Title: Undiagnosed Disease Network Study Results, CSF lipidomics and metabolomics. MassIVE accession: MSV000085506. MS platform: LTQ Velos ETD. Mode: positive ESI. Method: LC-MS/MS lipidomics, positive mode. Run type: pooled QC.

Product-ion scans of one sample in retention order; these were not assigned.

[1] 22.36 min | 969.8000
TOP, over 50%: [669.673]
HIGH, 20 to 50%: [913.694]
MID, 5 to 20%: [668.928, 670.328, 614.165]
LOW, up to 5%: [912.773]

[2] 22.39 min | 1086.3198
TOP, over 50%: [1038.279, 1029.843, 1002.785]
MID, 5 to 20%: [1044.575, 1028.888, 1028.058, 1049.245, 355.194, 1052.470, 1055.690]

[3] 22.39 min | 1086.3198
TOP, over 50%: [1028.807]
HIGH, 20 to 50%: [1068.068]
MID, 5 to 20%: [1050.805, 1037.311, 968.663, 1026.652, 1027.829, 491.422, 1048.095, 970.467]

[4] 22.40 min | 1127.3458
TOP, over 50%: [1109.919, 1077.780]
HIGH, 20 to 50%: [1043.799, 1062.387, 1095.713, 966.228, 1086.107, 815.564, 771.732, 1072.400]

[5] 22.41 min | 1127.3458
TOP, over 50%: [1109.671, 1067.548, 1068.867, 1011.706]
HIGH, 20 to 50%: [1069.826, 1094.775, 1091.723, 1064.507, 1075.810, 993.730]

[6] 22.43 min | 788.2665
TOP, over 50%: [237.079]
HIGH, 20 to 50%: [184.073]
MID, 5 to 20%: [311.098]
LOW, up to 5%: [221.086]

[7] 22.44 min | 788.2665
TOP, over 50%: [237.040]
HIGH, 20 to 50%: [184.096]
MID, 5 to 20%: [311.100, 371.053, 355.070, 207.129, 445.144, 533.110, 385.064]
LOW, up to 5%: [459.101]

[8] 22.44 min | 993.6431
TOP, over 50%: [635.443]
HIGH, 20 to 50%: [613.268, 669.331, 636.447]
MID, 5 to 20%: [557.206, 369.182, 614.273, 670.334, 313.119, 447.287]

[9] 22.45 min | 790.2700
TOP, over 50%: [610.590]
HIGH, 20 to 50%: [262.229, 628.581]
MID, 5 to 20%: [612.613, 237.068]
LOW, up to 5%: [264.264, 598.586, 239.043, 238.064]

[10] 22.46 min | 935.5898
TOP, over 50%: [635.443, 613.269]
HIGH, 20 to 50%: [669.331, 557.206, 369.182]
MID, 5 to 20%: [447.287, 313.120, 636.448, 181.026]
LOW, up to 5%: [614.274]

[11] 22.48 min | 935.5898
TOP, over 50%: [635.442]
HIGH, 20 to 50%: [879.528, 669.315]
MID, 5 to 20%: [613.259]
LOW, up to 5%: [636.115]

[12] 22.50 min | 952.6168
TOP, over 50%: [903.257, 935.533]
MID, 5 to 20%: [902.638, 237.035, 681.078]
LOW, up to 5%: [904.176, 607.070, 901.525, 894.597, 311.126]

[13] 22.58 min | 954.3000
TOP, over 50%: [237.079]
HIGH, 20 to 50%: [238.080]
MID, 5 to 20%: [239.076]
LOW, up to 5%: [311.098, 207.068, 223.063, 163.060]

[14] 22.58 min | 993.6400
TOP, over 50%: [935.593]
MID, 5 to 20%: [905.096, 906.060]
LOW, up to 5%: [831.144, 933.779, 975.865, 904.226, 635.510]

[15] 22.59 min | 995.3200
TOP, over 50%: [936.564]
HIGH, 20 to 50%: [937.560, 907.098]
MID, 5 to 20%: [935.606, 833.035, 741.558, 879.635, 795.526, 959.655]
LOW, up to 5%: [906.494]

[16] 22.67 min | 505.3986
TOP, over 50%: [497.050, 487.376]
HIGH, 20 to 50%: [283.024, 253.107, 488.299, 281.020, 469.254]
MID, 5 to 20%: [282.108, 343.203, 389.989]

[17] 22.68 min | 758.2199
TOP, over 50%: [281.050, 415.036, 341.016, 221.085]
HIGH, 20 to 50%: [149.044, 355.068, 499.395, 98.984, 428.341, 421.756]

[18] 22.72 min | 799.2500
TOP, over 50%: [183.989]
MID, 5 to 20%: [781.663, 739.622]
LOW, up to 5%: [547.413, 740.713]

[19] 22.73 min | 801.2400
TOP, over 50%: [184.001]
MID, 5 to 20%: [185.033, 782.664, 783.578]

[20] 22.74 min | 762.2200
TOP, over 50%: [283.048, 281.051, 343.015, 149.045, 282.051, 417.035, 221.084, 147.066]
HIGH, 20 to 50%: [301.059, 342.018]

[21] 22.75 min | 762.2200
TOP, over 50%: [505.060, 282.991, 507.038, 281.009, 506.095, 431.064, 282.002, 638.549]
HIGH, 20 to 50%: [432.023, 284.003]

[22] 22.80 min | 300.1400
TOP, over 50%: [282.227, 283.350]
MID, 5 to 20%: [265.264, 111.117, 181.003, 245.120, 106.146]
LOW, up to 5%: [256.115, 262.088, 241.164]

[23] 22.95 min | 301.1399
TOP, over 50%: [301.144]
MID, 5 to 20%: [283.321, 245.221]
LOW, up to 5%: [255.180, 179.938, 211.170, 284.283, 168.184, 243.194, 227.149]

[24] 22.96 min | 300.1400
TOP, over 50%: [283.266]
HIGH, 20 to 50%: [266.150, 240.111, 191.073, 199.141, 263.869]
MID, 5 to 20%: [244.201, 236.265, 140.149, 243.293]

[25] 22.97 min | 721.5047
TOP, over 50%: [667.483]
HIGH, 20 to 50%: [184.073]
MID, 5 to 20%: [542.960, 552.202, 505.192, 197.886, 646.899, 273.953, 254.288, 282.187]

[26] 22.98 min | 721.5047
TOP, over 50%: [721.498]
MID, 5 to 20%: [685.564, 703.757, 663.515, 661.293]
LOW, up to 5%: [702.667, 704.471, 662.820, 675.419, 439.377]

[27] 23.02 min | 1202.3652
TOP, over 50%: [1184.971, 1143.818, 1117.959, 1167.061, 782.417, 1142.928]
HIGH, 20 to 50%: [838.938, 1185.859, 430.208, 1118.857]

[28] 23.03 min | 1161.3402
TOP, over 50%: [1113.155, 1077.758, 429.048, 842.481]
HIGH, 20 to 50%: [1102.271, 1102.945, 1143.604, 1144.650, 1127.382, 1048.776]

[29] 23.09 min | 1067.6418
TOP, over 50%: [899.456, 955.518, 843.393]
MID, 5 to 20%: [1011.581, 787.334]
LOW, up to 5%: [652.575, 206.908, 291.313, 310.728, 897.997]

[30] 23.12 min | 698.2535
TOP, over 50%: [221.084]
HIGH, 20 to 50%: [281.051, 225.043, 149.045, 295.103, 207.032, 147.066]
MID, 5 to 20%: [299.062, 239.095, 369.121]

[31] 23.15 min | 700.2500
TOP, over 50%: [221.084]
HIGH, 20 to 50%: [149.045, 225.043, 281.051, 223.081, 207.032, 147.066, 222.085, 295.103, 283.048]

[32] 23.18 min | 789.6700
TOP, over 50%: [184.033]
HIGH, 20 to 50%: [185.035, 771.644]
MID, 5 to 20%: [186.020, 733.306]

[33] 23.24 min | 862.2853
TOP, over 50%: [237.079]
MID, 5 to 20%: [678.615, 528.312, 679.619, 802.609, 311.098]
LOW, up to 5%: [207.069, 146.982, 223.063, 281.051]

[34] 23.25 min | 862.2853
TOP, over 50%: [237.048, 802.645]
HIGH, 20 to 50%: [803.656]
MID, 5 to 20%: [311.059, 371.127, 355.042, 207.021, 459.136, 429.041, 445.181]

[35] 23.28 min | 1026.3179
TOP, over 50%: [977.309]
MID, 5 to 20%: [976.408, 237.045, 755.276]
LOW, up to 5%: [681.199]

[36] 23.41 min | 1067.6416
TOP, over 50%: [955.518]
HIGH, 20 to 50%: [899.456]
MID, 5 to 20%: [1011.581]
LOW, up to 5%: [843.393]

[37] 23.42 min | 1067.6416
TOP, over 50%: [1011.633]
HIGH, 20 to 50%: [1012.409]
MID, 5 to 20%: [955.535, 956.483]

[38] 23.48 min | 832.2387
TOP, over 50%: [355.070, 281.051, 221.084]
HIGH, 20 to 50%: [341.018, 149.045, 415.037, 299.062]
MID, 5 to 20%: [285.010, 147.066, 266.999]

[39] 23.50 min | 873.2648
TOP, over 50%: [837.447, 856.649, 812.675]
HIGH, 20 to 50%: [815.429, 814.766, 798.631, 854.661, 827.822, 564.620, 855.721]

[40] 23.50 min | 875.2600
TOP, over 50%: [815.695, 839.659]
HIGH, 20 to 50%: [840.764, 816.807, 817.796, 858.567, 795.685, 856.671, 647.533, 842.837]

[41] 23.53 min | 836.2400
TOP, over 50%: [357.059]
HIGH, 20 to 50%: [356.053, 355.048, 358.044, 359.009, 776.667]
MID, 5 to 20%: [283.036, 505.109, 431.093, 281.047]

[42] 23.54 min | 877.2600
TOP, over 50%: [184.073]
LOW, up to 5%: [533.842, 453.914, 221.282, 619.404, 162.845, 563.996, 300.247, 480.906]

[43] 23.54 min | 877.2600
TOP, over 50%: [184.062, 841.630, 818.879, 817.610]
HIGH, 20 to 50%: [859.884, 860.738, 859.096, 577.968, 840.666, 819.830]

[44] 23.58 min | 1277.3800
TOP, over 50%: [1259.920]
HIGH, 20 to 50%: [1226.178, 1258.932, 1191.698, 1217.813, 1240.253, 1237.739]
MID, 5 to 20%: [1241.746, 1038.628, 1243.963]

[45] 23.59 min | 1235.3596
TOP, over 50%: [1187.466]
HIGH, 20 to 50%: [1178.075, 1186.082, 1201.022, 1025.656, 1179.138, 1199.954, 1217.779, 1186.859, 660.503]

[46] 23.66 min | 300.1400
TOP, over 50%: [283.272, 168.115, 258.302, 282.349, 254.106, 258.925]
HIGH, 20 to 50%: [239.969, 108.994, 188.190, 242.053]

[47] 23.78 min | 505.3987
TOP, over 50%: [505.402, 487.453, 496.959]
HIGH, 20 to 50%: [221.134, 407.229, 488.370, 253.133]
MID, 5 to 20%: [473.416, 447.169, 489.262]

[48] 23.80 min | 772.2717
TOP, over 50%: [221.084]
HIGH, 20 to 50%: [281.051, 225.043, 149.045, 207.032, 295.103, 147.066]
MID, 5 to 20%: [239.095, 299.062, 369.122]

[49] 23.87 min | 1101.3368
TOP, over 50%: [237.079]
HIGH, 20 to 50%: [493.736, 117.935]
MID, 5 to 20%: [190.025, 655.691, 675.435, 718.607, 249.283]

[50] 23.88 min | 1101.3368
TOP, over 50%: [1053.250]
MID, 5 to 20%: [1052.156]
LOW, up to 5%: [237.185, 831.257, 756.686]

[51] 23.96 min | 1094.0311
TOP, over 50%: [1035.744, 749.482]
HIGH, 20 to 50%: [651.576, 1075.780, 1074.935, 748.559]
MID, 5 to 20%: [750.295, 1076.762, 1036.588, 466.440]

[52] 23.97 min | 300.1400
TOP, over 50%: [282.237, 283.310]
HIGH, 20 to 50%: [273.254, 167.845, 195.186, 185.157]
MID, 5 to 20%: [232.268, 265.285, 101.081, 218.157]

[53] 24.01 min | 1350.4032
TOP, over 50%: [1333.133]
HIGH, 20 to 50%: [1292.063, 1294.068, 1302.823, 1315.053, 1232.935, 1217.262, 1301.987, 1111.548, 1234.204]

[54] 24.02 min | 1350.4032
TOP, over 50%: [1331.808, 1301.854]
HIGH, 20 to 50%: [1292.106, 1232.944, 1234.664, 1289.854, 1307.856, 1288.790]
MID, 5 to 20%: [1103.956, 1268.809]

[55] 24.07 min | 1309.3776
TOP, over 50%: [1261.366, 1260.467]
HIGH, 20 to 50%: [951.887, 1274.556, 1275.425, 1225.181, 430.271, 1245.081, 429.200, 1291.797]

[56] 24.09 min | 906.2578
TOP, over 50%: [341.018, 355.070, 221.084, 281.051]
HIGH, 20 to 50%: [359.028, 149.045, 225.043, 429.088, 299.062, 147.066]

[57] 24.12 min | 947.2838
TOP, over 50%: [184.073, 889.624]
HIGH, 20 to 50%: [130.096, 470.743, 379.707, 831.350, 507.926, 558.453, 181.069, 474.345]

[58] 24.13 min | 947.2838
TOP, over 50%: [911.646, 889.603]
HIGH, 20 to 50%: [888.556, 928.405, 897.627]
MID, 5 to 20%: [930.643, 929.568, 887.428, 709.451, 909.346]

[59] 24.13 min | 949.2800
TOP, over 50%: [890.732, 913.643, 891.673]
HIGH, 20 to 50%: [912.878, 911.751, 888.966, 932.690, 864.742, 837.879, 889.700]

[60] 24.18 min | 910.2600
TOP, over 50%: [431.046]
HIGH, 20 to 50%: [357.021, 430.053, 432.041, 433.056, 892.995, 429.082, 355.006, 355.984]
MID, 5 to 20%: [342.970]
